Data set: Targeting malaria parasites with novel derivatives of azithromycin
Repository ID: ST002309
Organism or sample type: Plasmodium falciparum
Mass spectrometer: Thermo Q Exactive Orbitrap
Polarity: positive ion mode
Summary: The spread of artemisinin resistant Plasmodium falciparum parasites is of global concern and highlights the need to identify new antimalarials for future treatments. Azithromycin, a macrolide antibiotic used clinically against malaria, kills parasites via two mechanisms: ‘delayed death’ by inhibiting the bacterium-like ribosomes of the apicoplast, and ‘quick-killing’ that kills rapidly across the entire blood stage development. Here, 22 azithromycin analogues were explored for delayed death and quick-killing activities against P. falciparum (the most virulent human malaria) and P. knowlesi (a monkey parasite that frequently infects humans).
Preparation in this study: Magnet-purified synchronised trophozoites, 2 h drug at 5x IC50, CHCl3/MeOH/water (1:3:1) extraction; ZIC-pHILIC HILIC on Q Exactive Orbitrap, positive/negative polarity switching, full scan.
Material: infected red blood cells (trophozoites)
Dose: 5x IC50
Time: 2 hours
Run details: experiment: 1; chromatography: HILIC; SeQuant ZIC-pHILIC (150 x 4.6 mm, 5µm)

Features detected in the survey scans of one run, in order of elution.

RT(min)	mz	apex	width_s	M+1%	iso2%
14.28	162.021	9.0e4	11	-	-
14.28	287.044	5.7e4	15	-	-
14.28	980.073	5.2e4	7	-	-
14.28	603.067	4.9e4	9	-	-
14.28	120.102	4.2e4	11	-	-
14.28	713.133	2.8e4	19	-	-
14.30	875.070	1.2e5	32	82	-
14.30	609.058	5.1e4	7	-	-
14.32	873.073	1.4e5	30	-	-
14.32	872.074	1.2e5	18	-	-
14.32	177.043	1.2e5	26	-	-
14.32	276.119	1.0e5	12	-	-
14.32	161.096	7.3e4	7	-	-
14.32	290.080	6.5e4	11	-	-
14.32	251.164	4.3e4	21	-	-
14.33	554.056	1.4e5	22	41	46
14.33	233.113	8.2e4	14	-	-
14.33	605.063	7.6e4	26	-	-
14.33	551.062	6.7e4	11	-	-
14.33	162.076	4.0e4	18	-	-
14.35	285.047	1.1e5	25	-	-
14.35	607.060	8.5e4	28	-	-
14.35	100.112	7.8e4	22	-	-
14.35	877.069	5.2e4	8	81	-
14.35	307.950	4.7e4	6	-	-
14.35	142.047	2.8e4	6	-	-
14.36	498.255	5.0e4	8	-	-
14.38	252.108	8.4e4	14	-	-
14.39	227.677	1.7e5	43	-	-
14.39	184.142	1.1e5	15	-	-
14.41	190.071	2.0e5	17	-	-
14.41	124.999	1.4e5	13	-	-
14.41	228.107	9.4e4	11	-	-
14.41	417.246	5.9e4	8	-	-
14.41	1202.072	4.9e4	5	-	-
14.41	340.204	4.0e4	6	-	-
14.41	212.068	3.6e4	7	-	-
14.41	172.060	2.6e4	11	-	-
14.43	98.984	9.9e4	14	-	-
14.43	340.326	7.2e4	11	-	-
